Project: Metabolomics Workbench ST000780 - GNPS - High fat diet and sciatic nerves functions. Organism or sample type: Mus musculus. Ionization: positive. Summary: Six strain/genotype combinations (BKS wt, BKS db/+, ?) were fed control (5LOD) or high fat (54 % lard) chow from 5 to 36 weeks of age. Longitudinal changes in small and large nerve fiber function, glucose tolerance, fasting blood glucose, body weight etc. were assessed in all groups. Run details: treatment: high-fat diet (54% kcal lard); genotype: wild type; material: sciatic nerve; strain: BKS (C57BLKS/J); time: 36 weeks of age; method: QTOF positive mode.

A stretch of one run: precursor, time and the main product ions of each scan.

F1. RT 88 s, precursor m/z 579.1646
117.0072;13|184.0704;2|196.0411;3|359.0835;11|385.2108;4|415.1380;4|415.1581;4|455.1848;9
457.0825;3|467.0468;1|470.2655;3|480.1768;4|493.0778;16|519.1129;3|521.3453;4|523.1024;59
549.1426;4|579.1667;100

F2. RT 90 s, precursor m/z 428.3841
59.0625;11|88.0781;3|100.1145;8|119.0852;2|119.0952;2|135.0911;2|249.1540;3|263.1265;4
267.1631;100|277.1428;8|285.1763;20|308.1880;6|327.0335;2|327.1899;25|387.2595;2|393.2389;4
393.2594;2|411.2178;15

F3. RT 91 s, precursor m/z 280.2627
98.9756;100|99.9799;30|149.0219;44|150.0266;43|158.9961;39|159.0312;20|160.0042;23|160.0381;22
173.0532;17|174.0552;15|201.0474;31|202.0532;63|220.0366;14|220.0571;17|220.0863;14|263.1497;10
263.2287;17|280.2640;85

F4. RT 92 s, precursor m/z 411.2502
59.0638;3|133.0851;3|135.0765;2|149.0226;8|149.0882;3|150.0255;7|195.0353;5|217.0183;28
232.9778;3|239.1464;6|240.1609;4|263.1297;2|293.0088;4|293.0197;2|352.0316;2|394.2222;9
394.3286;15|411.2516;100

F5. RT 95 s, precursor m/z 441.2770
57.0712;3|59.0627;74|89.0633;14|121.0647;33|133.0841;5|134.9893;5|172.9419;3|209.1130;9
214.9550;13|291.2348;18|315.1798;100|382.1808;4|383.2922;21|383.3112;19

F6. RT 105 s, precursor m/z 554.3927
104.1083;3|184.0734;14|313.2751;1|413.3087;1|457.2039;2|478.3238;6|492.2370;2|496.3386;100
518.2505;2|554.3912;11

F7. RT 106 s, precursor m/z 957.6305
104.1068;2|184.0737;3|400.3403;23|401.3463;15|476.2745;3|478.2762;2|478.3316;3|496.3375;100
502.2950;2|504.2939;3|518.3188;1|518.3391;1|683.5229;1|957.6291;46

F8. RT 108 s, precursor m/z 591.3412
59.0634;10|89.0649;1|133.0852;1|195.0364;2|397.2791;1|427.0276;1|438.7465;1|465.1849;1
486.3663;1|494.4134;6|511.4393;11|517.2188;1|518.3396;1|529.2165;2|530.1238;1|533.3505;5
574.4112;2|591.3428;100

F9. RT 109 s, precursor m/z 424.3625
85.0291;2|89.0613;17|133.0866;25|151.0971;3|177.1117;7|195.1222;3|221.1361;1|239.1490;100
407.2545;1|407.3362;50|424.3581;94

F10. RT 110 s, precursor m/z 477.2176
85.0289;2|117.0099;8|135.0190;3|147.0193;6|165.0299;20|183.0412;28|229.0024;57|271.0420;2
314.2783;3|347.1872;2|379.1099;17|416.2154;2|417.1580;6|433.2503;2|434.2282;9|435.1657;100
442.3124;5|477.2161;55

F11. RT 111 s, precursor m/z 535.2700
59.0628;19|104.1043;1|120.0924;1|184.0752;3|195.0364;5|232.9839;1|256.9639;2|339.2869;2
341.2682;13|341.2955;1|363.1838;2|414.9562;4|435.1781;2|475.2049;2|475.2982;2|476.2184;1
477.2137;1|535.2720;100

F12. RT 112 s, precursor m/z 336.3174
57.0723;1|59.0631;4|69.0746;1|81.0738;1|89.0607;24|95.0864;2|107.0758;2|116.9693;2
133.0858;8|134.9764;1|151.0969;100|195.0374;4|210.1840;1|237.0834;2|259.2462;1|301.2889;3
319.2867;42|336.3164;35
